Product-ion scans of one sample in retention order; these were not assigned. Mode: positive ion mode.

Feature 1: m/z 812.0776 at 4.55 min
263.103/54
271.149/59
277.115/62
360.198/100
384.234/67
473.279/90
549.249/80
549.751/61
586.372/70
715.406/66

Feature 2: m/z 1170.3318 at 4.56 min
252.134/70
371.206/75
399.201/80
650.328/42
651.308/100
652.312/40
818.418/76
819.423/38
1051.515/37
1052.014/44

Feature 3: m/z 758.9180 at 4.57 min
129.101/55
136.075/76
171.148/62
183.148/42
199.143/43
211.143/47
226.154/100
261.155/40
486.302/95
757.408/42

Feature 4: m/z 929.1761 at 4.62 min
136.073/15
171.147/27
183.149/11
199.143/33
244.164/100
282.180/13
286.174/17
764.386/11
863.460/11
929.170/87

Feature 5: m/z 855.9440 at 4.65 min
120.078/17
129.100/100
173.129/19
183.148/24
187.073/15
201.121/17
240.098/17
393.247/27
670.362/14
855.944/49

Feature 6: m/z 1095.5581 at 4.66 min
185.164/39
213.158/38
279.169/33
412.196/100
511.266/51
840.926/31
890.455/50
890.956/50
920.466/47
1095.558/56

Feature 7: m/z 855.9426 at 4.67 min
84.081/19
101.072/22
129.102/100
173.129/41
183.145/18
187.144/41
201.121/42
226.120/27
258.107/22
393.252/23

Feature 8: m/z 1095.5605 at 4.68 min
185.163/54
213.159/45
240.097/64
412.197/100
445.229/37
511.268/58
670.379/84
890.954/53
920.466/49
1095.565/54

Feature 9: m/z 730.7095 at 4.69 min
129.101/38
136.074/37
159.089/44
185.165/100
187.143/23
213.159/42
217.137/44
279.168/30
284.139/28
412.195/48

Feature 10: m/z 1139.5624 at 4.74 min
277.118/34
317.181/38
384.236/53
390.199/32
729.838/22
924.437/41
924.935/36
980.971/26
981.481/24
1139.556/100

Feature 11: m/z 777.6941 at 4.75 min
120.079/20
129.102/58
201.122/100
213.088/16
228.098/16
230.148/17
258.145/19
341.182/24
604.785/16
731.685/78

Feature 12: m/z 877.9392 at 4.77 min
159.090/100
201.122/43
219.132/58
227.102/50
229.117/58
246.123/28
274.117/39
340.185/27
675.334/30
831.423/59

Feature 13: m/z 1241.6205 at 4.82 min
258.143/53
426.236/38
481.240/19
499.252/29
517.262/24
554.328/32
598.316/25
616.332/26
877.438/17
1241.616/100

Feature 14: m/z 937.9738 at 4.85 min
129.101/12
136.074/7
187.142/26
201.121/7
215.137/12
272.158/7
279.134/100
280.136/21
366.166/17
936.261/7

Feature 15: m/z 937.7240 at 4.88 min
129.100/7
157.096/12
171.146/9
187.142/28
201.124/13
215.138/14
272.159/18
279.132/100
280.138/13
366.162/20

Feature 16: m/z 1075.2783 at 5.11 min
120.080/55
138.053/52
168.064/45
186.074/35
204.086/100
258.143/66
290.086/59
366.137/59
426.234/20
673.228/23

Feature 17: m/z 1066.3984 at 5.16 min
120.080/73
129.102/26
138.054/49
168.065/30
204.086/100
258.141/40
290.085/57
366.139/46
426.237/31
440.181/28

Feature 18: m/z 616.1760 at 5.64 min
498.150/2
555.167/2
556.171/1
557.163/34
558.166/11
559.167/2
614.180/6
616.176/100

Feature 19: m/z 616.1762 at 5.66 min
498.149/4
543.147/1
555.167/3
556.171/1
557.163/48
558.166/17
559.168/3
614.180/7
616.176/100

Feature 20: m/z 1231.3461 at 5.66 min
498.151/4
571.179/20
572.181/6
613.173/6
614.179/4
615.169/100
616.172/47
617.178/13
1229.350/6
1231.346/53

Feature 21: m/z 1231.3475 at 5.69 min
498.150/5
571.179/21
572.184/9
597.157/5
613.174/6
615.168/100
616.173/50
617.176/15
1229.348/4
1231.346/44

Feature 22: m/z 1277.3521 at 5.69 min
571.177/18
572.180/7
613.173/6
615.168/100
616.173/51
617.177/14
1229.354/8
1231.345/63
1232.349/47
1233.351/20

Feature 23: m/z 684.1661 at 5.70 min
521.138/68
522.139/19
539.147/13
594.169/65
595.175/18
626.158/16
638.159/23
639.161/14
656.167/100
657.171/36

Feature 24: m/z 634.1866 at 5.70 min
555.173/2
557.166/22
558.172/7
559.169/2
614.180/6
615.185/4
616.177/100
617.178/46
618.178/8
634.192/2

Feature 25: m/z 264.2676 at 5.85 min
81.058/7
82.061/8
94.068/7
95.073/13
96.081/10
145.086/6
190.959/15
225.977/6
244.130/9
264.270/100

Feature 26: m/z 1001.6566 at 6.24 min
184.072/100
185.075/7
385.273/4
482.323/36
483.327/8
520.339/39
521.343/16
522.345/4
526.292/7
1001.656/8

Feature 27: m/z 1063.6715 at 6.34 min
104.107/15
184.072/40
502.328/5
520.338/100
521.342/25
542.320/5
544.338/94
545.342/26
546.344/5
1063.670/29

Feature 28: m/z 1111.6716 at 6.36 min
104.107/53
184.073/49
483.245/31
531.248/27
542.320/69
544.338/100
545.342/38
568.338/96
569.341/39
590.322/38

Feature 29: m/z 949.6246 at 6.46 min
184.072/100
185.077/5
478.327/2
496.338/47
497.343/12
498.344/3
518.320/2

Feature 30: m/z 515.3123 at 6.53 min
104.107/28
146.981/16
184.072/5
216.976/4
313.272/26
415.221/3
459.247/100
460.251/6
478.327/9
515.311/3

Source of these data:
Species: Mus musculus
MS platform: impact
Health: colorectal cancer
Material: caecum tissue
Extract: methanol-water (1:1)
Method: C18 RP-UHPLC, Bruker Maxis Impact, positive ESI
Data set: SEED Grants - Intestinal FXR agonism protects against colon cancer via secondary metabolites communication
